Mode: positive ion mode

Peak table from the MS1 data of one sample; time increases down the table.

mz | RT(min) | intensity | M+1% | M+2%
446.369 | 15.51 | 1.1e2 | - | -
612.648 | 15.51 | 6.3e1 | - | -
375.271 | 15.51 | 4.4e1 | - | -
585.516 | 15.52 | 1.4e2 | - | -
432.360 | 15.52 | 7.5e1 | - | -
430.441 | 15.52 | 5.3e1 | - | -
417.337 | 15.52 | 5.1e1 | - | -
416.330 | 15.52 | 4.9e1 | - | -
571.496 | 15.53 | 1.6e2 | - | -
282.283 | 15.53 | 1.3e2 | - | -
627.573 | 15.53 | 8.6e1 | - | -
714.677 | 15.53 | 6.9e1 | - | -
471.370 | 15.53 | 6.1e1 | - | -
678.577 | 15.53 | 4.3e1 | - | -
473.496 | 15.53 | 4.0e1 | - | -
491.441 | 15.53 | 1.9e2 | - | -
186.986 | 15.53 | 1.7e2 | - | -
615.555 | 15.53 | 1.3e2 | - | -
366.321 | 15.53 | 8.1e1 | - | -
641.568 | 15.53 | 7.9e1 | - | -
405.330 | 15.53 | 5.0e1 | - | -
103.962 | 15.53 | 5.0e1 | - | -
599.528 | 15.54 | 1.3e2 | - | -
596.514 | 15.54 | 1.2e2 | - | -
690.685 | 15.54 | 1.1e2 | - | -
431.345 | 15.54 | 7.6e1 | - | -
378.329 | 15.54 | 4.5e1 | - | -
736.650 | 15.54 | 4.1e1 | - | -
688.670 | 15.55 | 1.1e2 | - | -
697.623 | 15.55 | 4.9e1 | - | -
515.548 | 15.55 | 4.6e1 | - | -
385.359 | 15.55 | 4.4e1 | - | -
732.740 | 15.55 | 3.9e1 | - | -
678.255 | 15.55 | 3.7e1 | - | -
573.517 | 15.56 | 1.9e2 | - | -
672.636 | 15.56 | 1.6e2 | - | -
647.629 | 15.56 | 1.4e2 | - | -
433.356 | 15.56 | 1.3e2 | - | -
613.558 | 15.56 | 1.1e2 | - | -
556.577 | 15.56 | 1.1e2 | - | -
419.336 | 15.56 | 9.4e1 | - | -
501.526 | 15.56 | 5.8e1 | - | -
291.256 | 15.56 | 4.3e1 | - | -
700.663 | 15.57 | 1.1e2 | - | -
540.445 | 15.57 | 9.6e1 | - | -
418.348 | 15.57 | 6.0e1 | - | -
415.307 | 15.57 | 5.8e1 | - | -
300.908 | 15.57 | 4.2e1 | - | -
529.449 | 15.58 | 1.8e2 | - | -
638.653 | 15.58 | 1.8e2 | - | -
652.623 | 15.58 | 1.7e2 | - | -
658.632 | 15.58 | 1.7e2 | - | -
583.600 | 15.58 | 1.3e2 | - | -
625.649 | 15.58 | 1.1e2 | - | -
702.546 | 15.58 | 1.0e2 | - | -
627.563 | 15.58 | 9.5e1 | - | -
427.398 | 15.58 | 8.4e1 | - | -
457.351 | 15.58 | 7.9e1 | - | -
399.372 | 15.58 | 6.6e1 | - | -
693.696 | 15.58 | 5.1e1 | - | -
286.909 | 15.58 | 4.3e1 | - | -
313.250 | 15.58 | 3.8e1 | - | -
517.457 | 15.58 | 1.8e2 | - | -
471.476 | 15.58 | 1.3e2 | - | -
363.287 | 15.58 | 8.7e1 | - | -
673.643 | 15.58 | 8.4e1 | - | -
351.277 | 15.58 | 7.6e1 | - | -
665.673 | 15.58 | 7.1e1 | - | -
432.366 | 15.58 | 6.9e1 | - | -
746.562 | 15.58 | 6.6e1 | - | -
718.720 | 15.58 | 4.9e1 | - | -
617.455 | 15.58 | 4.9e1 | - | -
481.346 | 15.58 | 4.0e1 | - | -
633.615 | 15.59 | 1.7e2 | - | -
746.577 | 15.59 | 8.1e1 | 63 | -
641.579 | 15.59 | 7.5e1 | - | -
639.540 | 15.59 | 5.2e1 | - | -
543.571 | 15.59 | 4.9e1 | - | -
416.327 | 15.59 | 4.3e1 | - | -
599.538 | 15.60 | 1.4e2 | - | -
631.598 | 15.60 | 1.4e2 | - | -
413.379 | 15.60 | 8.7e1 | - | -
541.443 | 15.60 | 8.0e1 | - | -
444.360 | 15.60 | 6.6e1 | - | -
529.560 | 15.60 | 3.7e1 | - | -
571.503 | 15.61 | 1.7e2 | - | -
486.409 | 15.61 | 1.2e2 | - | -
663.655 | 15.61 | 9.9e1 | - | -
598.632 | 15.61 | 9.4e1 | - | -
443.343 | 15.61 | 8.6e1 | - | -
365.295 | 15.61 | 6.4e1 | - | -
526.425 | 15.62 | 1.3e2 | - | -
515.440 | 15.62 | 1.3e2 | - | -
472.488 | 15.62 | 1.1e2 | - | -
397.349 | 15.62 | 1.0e2 | - | -
706.684 | 15.62 | 9.0e1 | - | -
444.460 | 15.62 | 7.6e1 | - | -
369.329 | 15.62 | 4.5e1 | - | -
459.368 | 15.63 | 1.2e2 | - | -
341.937 | 15.63 | 7.3e1 | - | -
455.353 | 15.63 | 7.2e1 | - | -
405.338 | 15.63 | 5.0e1 | - | -
730.711 | 15.63 | 4.8e1 | - | -
740.690 | 15.63 | 4.4e1 | - | -
453.788 | 15.63 | 3.7e1 | - | -
635.630 | 15.64 | 1.8e2 | - | -
499.509 | 15.64 | 1.7e2 | - | -
568.478 | 15.64 | 1.2e2 | - | -
141.988 | 15.64 | 1.0e2 | - | -
363.280 | 15.64 | 9.4e1 | - | -
655.596 | 15.64 | 9.3e1 | - | -
243.891 | 15.64 | 8.9e1 | - | -
458.477 | 15.64 | 8.7e1 | - | -
384.359 | 15.64 | 8.4e1 | - | -
653.671 | 15.64 | 6.4e1 | - | -
703.547 | 15.64 | 6.0e1 | - | -
378.319 | 15.64 | 4.9e1 | - | -
663.465 | 15.64 | 4.7e1 | - | -
291.259 | 15.64 | 4.0e1 | - | -
341.291 | 15.64 | 5.8e1 | - | -
711.651 | 15.64 | 4.9e1 | - | -
484.384 | 15.65 | 1.7e2 | - | -
436.390 | 15.65 | 1.7e2 | - | -
427.398 | 15.65 | 9.7e1 | - | -
431.350 | 15.65 | 7.8e1 | - | -
689.669 | 15.65 | 7.3e1 | - | -
716.699 | 15.65 | 6.2e1 | - | -
501.538 | 15.65 | 4.9e1 | - | -
339.346 | 15.65 | 4.7e1 | - | -
404.336 | 15.65 | 4.3e1 | - | -
386.375 | 15.65 | 3.6e1 | - | -
640.586 | 15.66 | 1.6e2 | - | -
338.347 | 15.66 | 1.6e2 | - | -
422.375 | 15.66 | 1.5e2 | - | -
712.644 | 15.66 | 9.5e1 | - | -
932.622 | 15.66 | 8.6e1 | - | -
339.278 | 15.66 | 8.0e1 | - | -
687.659 | 15.66 | 7.8e1 | - | -
429.329 | 15.66 | 5.8e1 | - | -
352.305 | 15.66 | 5.6e1 | - | -
389.289 | 15.66 | 4.9e1 | - | -
668.610 | 15.67 | 1.3e2 | - | -
651.651 | 15.67 | 1.2e2 | - | -
444.452 | 15.67 | 7.3e1 | - | -
431.342 | 15.67 | 7.1e1 | - | -
357.264 | 15.67 | 5.4e1 | - | -
416.423 | 15.67 | 4.7e1 | - | -
302.907 | 15.67 | 4.1e1 | - | -
529.443 | 15.68 | 1.9e2 | - | -
556.590 | 15.68 | 9.9e1 | - | -
471.372 | 15.68 | 8.3e1 | - | -
746.562 | 15.68 | 7.5e1 | - | -
515.536 | 15.68 | 6.7e1 | - | -
417.332 | 15.68 | 5.9e1 | - | -
601.550 | 15.69 | 1.8e2 | - | -
501.422 | 15.69 | 1.2e2 | - | -
554.461 | 15.69 | 1.1e2 | - | -
419.340 | 15.69 | 1.1e2 | - | -
639.661 | 15.69 | 9.2e1 | - | -
472.391 | 15.69 | 9.2e1 | - | -
598.627 | 15.69 | 9.1e1 | - | -
669.292 | 15.69 | 8.0e1 | 77 | -
367.311 | 15.69 | 5.6e1 | - | -
525.401 | 15.69 | 5.2e1 | - | -
667.695 | 15.69 | 4.8e1 | - | -
182.976 | 15.69 | 1.9e2 | - | -
664.671 | 15.69 | 1.6e2 | - | -
613.549 | 15.69 | 1.3e2 | - | -
512.413 | 15.69 | 1.2e2 | - | -
641.575 | 15.69 | 9.6e1 | - | -
653.577 | 15.69 | 6.3e1 | - | -
724.667 | 15.69 | 5.8e1 | - | -
145.960 | 15.69 | 5.6e1 | - | -
368.323 | 15.69 | 5.3e1 | - | -
716.560 | 15.69 | 5.3e1 | - | -
413.288 | 15.69 | 4.9e1 | - | -
611.635 | 15.70 | 1.2e2 | - | -
652.679 | 15.70 | 1.0e2 | - | -
555.461 | 15.70 | 9.3e1 | - | -
671.628 | 15.70 | 8.1e1 | - | -
706.715 | 15.70 | 5.2e1 | - | -
158.969 | 15.70 | 4.7e1 | - | -
557.487 | 15.71 | 1.7e2 | - | -
437.390 | 15.71 | 1.4e2 | - | -
583.596 | 15.71 | 1.3e2 | - | -
690.678 | 15.71 | 1.2e2 | - | -
458.472 | 15.71 | 8.9e1 | - | -
327.275 | 15.71 | 4.2e1 | - | -
440.363 | 15.72 | 1.6e2 | - | -
461.391 | 15.72 | 1.4e2 | - | -
513.413 | 15.72 | 9.6e1 | - | -
569.478 | 15.72 | 9.1e1 | - | -
680.606 | 15.72 | 7.9e1 | - | -
681.609 | 15.72 | 6.1e1 | - | -
701.680 | 15.72 | 5.9e1 | - | -
501.525 | 15.72 | 5.6e1 | - | -
400.391 | 15.72 | 4.9e1 | - | -
440.426 | 15.73 | 1.8e2 | - | -
672.640 | 15.73 | 1.8e2 | - | -
664.660 | 15.73 | 1.7e2 | - | -
485.493 | 15.73 | 1.7e2 | - | -
141.965 | 15.73 | 1.5e2 | - | -
556.581 | 15.73 | 1.4e2 | - | -
684.634 | 15.73 | 1.3e2 | - | -
668.615 | 15.73 | 1.3e2 | - | -
146.987 | 15.73 | 8.7e1 | - | -
354.306 | 15.73 | 7.6e1 | - | -
679.684 | 15.73 | 6.3e1 | - | -
691.691 | 15.73 | 5.6e1 | - | -
142.998 | 15.73 | 5.4e1 | - | -
361.259 | 15.73 | 5.1e1 | - | -
402.305 | 15.73 | 5.0e1 | - | -
543.576 | 15.73 | 4.9e1 | - | -
396.349 | 15.74 | 1.6e2 | - | -
515.433 | 15.74 | 1.5e2 | - | -
688.670 | 15.74 | 1.3e2 | - | -
657.599 | 15.74 | 1.1e2 | - | -
696.637 | 15.74 | 9.6e1 | - | -
339.280 | 15.74 | 7.6e1 | - | -
703.694 | 15.74 | 4.9e1 | - | -
456.455 | 15.75 | 1.8e2 | 43 | -
514.440 | 15.75 | 1.7e2 | - | -
640.588 | 15.75 | 1.7e2 | - | -
434.374 | 15.75 | 1.4e2 | - | -
368.318 | 15.75 | 5.5e1 | - | -
745.593 | 15.75 | 4.1e1 | - | -
527.427 | 15.75 | 1.3e2 | - | -
932.634 | 15.75 | 1.2e2 | - | -
669.599 | 15.75 | 1.0e2 | - | -
665.676 | 15.75 | 9.8e1 | - | -
704.692 | 15.75 | 7.7e1 | - | -
470.365 | 15.75 | 6.8e1 | - | -
738.669 | 15.75 | 6.0e1 | - | -
790.602 | 15.75 | 5.8e1 | - | -
381.326 | 15.75 | 5.0e1 | - | -
937.598 | 15.75 | 4.8e1 | - | -
270.283 | 15.75 | 4.6e1 | - | -
460.391 | 15.76 | 1.3e2 | - | -
486.406 | 15.76 | 1.3e2 | - | -
673.655 | 15.76 | 9.9e1 | - | -
457.359 | 15.76 | 9.9e1 | - | -
460.396 | 15.77 | 1.3e2 | - | -
702.549 | 15.77 | 1.2e2 | - | -
541.438 | 15.77 | 1.1e2 | - | -
471.367 | 15.77 | 8.8e1 | - | -
710.662 | 15.77 | 6.7e1 | - | -
245.889 | 15.77 | 4.1e1 | - | -
611.630 | 15.78 | 1.5e2 | - | -
412.390 | 15.78 | 1.1e2 | - | -
443.339 | 15.78 | 1.0e2 | - | -
570.608 | 15.78 | 9.7e1 | - | -
393.319 | 15.78 | 8.4e1 | - | -
714.684 | 15.78 | 7.5e1 | 58 | -
716.548 | 15.78 | 5.6e1 | - | -
865.667 | 15.78 | 4.6e1 | - | -
459.372 | 15.79 | 1.4e2 | - | -
658.517 | 15.79 | 1.3e2 | - | -
568.478 | 15.79 | 1.2e2 | - | -
659.637 | 15.79 | 1.1e2 | - | -
933.636 | 15.79 | 8.6e1 | - | -
398.380 | 15.79 | 7.5e1 | - | -
703.534 | 15.79 | 7.4e1 | - | -
718.707 | 15.79 | 7.2e1 | - | -
451.403 | 15.80 | 1.9e2 | - | -
635.631 | 15.80 | 1.8e2 | - | -
439.403 | 15.80 | 1.5e2 | - | -
649.638 | 15.80 | 1.4e2 | - | -
675.659 | 15.80 | 1.0e2 | - | -
377.299 | 15.80 | 9.9e1 | - | -
407.345 | 15.80 | 9.6e1 | - | -
341.293 | 15.80 | 9.2e1 | - | -
746.568 | 15.80 | 8.8e1 | - | -
428.428 | 15.80 | 8.6e1 | - | -
444.362 | 15.80 | 7.9e1 | - | -
291.257 | 15.80 | 5.6e1 | - | -
378.319 | 15.80 | 5.5e1 | - | -
329.294 | 15.80 | 5.1e1 | - | -
436.393 | 15.80 | 1.9e2 | - | -
474.409 | 15.80 | 1.8e2 | - | -
408.933 | 15.80 | 1.7e2 | - | -
461.386 | 15.80 | 1.7e2 | - | -
406.938 | 15.80 | 1.4e2 | - | -
499.403 | 15.80 | 1.2e2 | - | -
582.491 | 15.80 | 1.1e2 | - | -
351.276 | 15.80 | 9.0e1 | - | -
393.229 | 15.80 | 8.6e1 | - | -
611.518 | 15.80 | 7.5e1 | - | -
403.313 | 15.80 | 5.3e1 | - | -
647.498 | 15.80 | 5.1e1 | - | -
352.195 | 15.80 | 4.6e1 | - | -
645.613 | 15.81 | 1.5e2 | - | -
500.522 | 15.81 | 1.2e2 | - | -
555.456 | 15.81 | 1.1e2 | - | -
413.385 | 15.81 | 9.8e1 | - | -
458.366 | 15.81 | 8.4e1 | - | -
497.382 | 15.81 | 6.7e1 | - | -
697.624 | 15.81 | 6.5e1 | - | -
473.495 | 15.81 | 4.0e1 | - | -
488.427 | 15.82 | 2.0e2 | - | -
499.506 | 15.82 | 1.8e2 | - | -
434.378 | 15.82 | 1.5e2 | - | -
652.673 | 15.82 | 1.4e2 | - | -
625.648 | 15.82 | 1.2e2 | - | -
397.352 | 15.82 | 9.5e1 | - | -
410.934 | 15.82 | 9.3e1 | - | -
284.921 | 15.82 | 6.4e1 | - | -
371.319 | 15.82 | 5.9e1 | - | -
430.343 | 15.82 | 5.4e1 | - | -
730.575 | 15.82 | 4.9e1 | - | -
370.346 | 15.82 | 4.4e1 | - | -
686.651 | 15.83 | 1.5e2 | - | -
585.521 | 15.83 | 1.4e2 | - | -
690.679 | 15.83 | 1.4e2 | - | -
363.276 | 15.83 | 1.3e2 | - | -
143.966 | 15.83 | 1.2e2 | - | -
641.579 | 15.83 | 1.2e2 | - | -
354.302 | 15.83 | 9.8e1 | - | -
704.702 | 15.83 | 8.2e1 | - | -
432.357 | 15.83 | 7.6e1 | - | -
557.587 | 15.83 | 7.4e1 | - | -
418.350 | 15.83 | 6.1e1 | - | -
352.299 | 15.83 | 6.0e1 | - | -
701.668 | 15.83 | 5.6e1 | - | -
354.201 | 15.83 | 5.5e1 | - | -
744.572 | 15.83 | 5.2e1 | - | -
730.715 | 15.83 | 4.5e1 | - | -
575.410 | 15.83 | 4.1e1 | - | -
473.385 | 15.84 | 1.4e2 | - | -
411.367 | 15.84 | 1.4e2 | - | -
486.413 | 15.84 | 1.4e2 | - | -
659.628 | 15.84 | 1.2e2 | - | -
335.281 | 15.84 | 1.2e2 | - | -
555.448 | 15.84 | 9.0e1 | - | -
455.348 | 15.84 | 8.4e1 | - | -
685.650 | 15.84 | 7.6e1 | - | -
368.323 | 15.84 | 5.7e1 | - | -
373.254 | 15.84 | 4.4e1 | - | -
542.567 | 15.85 | 1.6e2 | - | -
599.539 | 15.85 | 1.5e2 | - | -
629.587 | 15.85 | 1.4e2 | - | -
643.593 | 15.85 | 1.4e2 | - | -
471.471 | 15.85 | 9.6e1 | - | -
541.446 | 15.85 | 9.5e1 | - | -
669.611 | 15.85 | 8.2e1 | - | -
349.281 | 15.85 | 8.1e1 | - | -
393.326 | 15.85 | 7.7e1 | - | -
713.654 | 15.85 | 6.2e1 | - | -
469.349 | 15.85 | 6.1e1 | - | -
747.575 | 15.85 | 5.5e1 | - | -
678.260 | 15.85 | 4.4e1 | - | -
327.275 | 15.85 | 4.1e1 | - | -
501.424 | 15.86 | 1.5e2 | - | -
498.401 | 15.86 | 1.4e2 | - | -
527.437 | 15.86 | 1.3e2 | - | -
512.409 | 15.86 | 1.1e2 | - | -
702.696 | 15.86 | 1.0e2 | - | -
703.555 | 15.86 | 8.6e1 | - | -
398.374 | 15.86 | 8.3e1 | - | -
406.349 | 15.86 | 8.0e1 | - | -
710.640 | 15.86 | 7.8e1 | - | -
689.677 | 15.86 | 7.2e1 | - | -
585.618 | 15.86 | 5.7e1 | - | -
686.538 | 15.86 | 5.3e1 | - | -
273.177 | 15.86 | 4.9e1 | - | -
788.602 | 15.86 | 4.8e1 | - | -
723.657 | 15.86 | 4.4e1 | - | -
649.646 | 15.86 | 1.6e2 | - | -
425.384 | 15.86 | 1.5e2 | - | -
682.635 | 15.86 | 1.2e2 | - | -
365.292 | 15.86 | 1.1e2 | - | -
665.667 | 15.86 | 1.1e2 | - | -
513.413 | 15.86 | 1.0e2 | - | -
677.676 | 15.86 | 9.4e1 | - | -
718.711 | 15.86 | 7.0e1 | - | -
679.691 | 15.86 | 6.8e1 | - | -
291.261 | 15.86 | 5.6e1 | - | -
730.559 | 15.86 | 5.1e1 | - | -
515.442 | 15.87 | 1.6e2 | - | -
512.418 | 15.87 | 1.6e2 | - | -
690.685 | 15.87 | 1.3e2 | - | -
472.490 | 15.87 | 1.0e2 | - | -
384.364 | 15.87 | 6.9e1 | - | -
533.376 | 15.87 | 6.7e1 | - | -
727.653 | 15.87 | 4.9e1 | - | -
430.440 | 15.87 | 4.5e1 | - | -
404.332 | 15.87 | 4.3e1 | - | -
529.448 | 15.88 | 1.9e2 | - | -
670.609 | 15.88 | 1.7e2 | - | -
613.541 | 15.88 | 1.6e2 | - | -
698.630 | 15.88 | 1.4e2 | - | -
726.660 | 15.88 | 1.1e2 | - | -
702.685 | 15.88 | 1.0e2 | - | -
652.577 | 15.88 | 1.0e2 | - | -
458.374 | 15.88 | 9.4e1 | - | -
746.576 | 15.88 | 9.1e1 | - | -
471.479 | 15.88 | 9.0e1 | - | -
351.274 | 15.88 | 7.8e1 | - | -
382.349 | 15.88 | 5.6e1 | - | -
619.446 | 15.88 | 5.2e1 | - | -
446.369 | 15.89 | 1.4e2 | - | -
